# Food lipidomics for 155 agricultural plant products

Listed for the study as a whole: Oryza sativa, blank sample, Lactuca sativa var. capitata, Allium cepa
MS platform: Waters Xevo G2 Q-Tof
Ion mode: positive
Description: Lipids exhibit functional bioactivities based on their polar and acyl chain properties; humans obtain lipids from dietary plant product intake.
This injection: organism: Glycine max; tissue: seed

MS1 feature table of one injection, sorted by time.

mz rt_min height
215.131 0.70 5.8e2
275.201 0.71 1.9e3
293.207 0.71 1.1e3
302.197 0.71 6.1e2
193.118 0.71 5.9e2
251.171 0.71 5.3e2
244.155 0.71 9.1e2
391.287 0.71 8.3e2
115.077 0.71 9.0e2
318.193 0.71 7.7e2
225.148 0.71 6.3e2
219.179 0.71 5.6e2
229.141 0.72 1.4e3
253.143 0.72 1.1e3
225.112 0.72 9.8e2
195.139 0.72 8.9e2
269.178 0.72 8.4e2
179.103 0.72 7.8e2
251.185 0.72 7.1e2
165.097 0.72 6.1e2
241.106 0.73 8.6e2
332.280 0.73 8.3e2
293.215 0.73 6.7e2
253.182 0.73 5.8e2
320.259 0.75 2.4e3
389.292 0.75 1.2e3
129.100 0.75 7.7e2
269.147 0.75 6.8e2
169.124 0.75 6.2e2
265.213 0.75 6.2e2
243.123 0.75 6.1e2
331.263 0.75 5.3e2
330.266 0.77 3.4e3
371.280 0.77 2.5e3
411.267 0.77 2.0e3
389.286 0.77 1.4e3
190.956 0.77 8.2e2
179.107 0.77 7.6e2
209.155 0.77 7.4e2
245.135 0.77 5.5e2
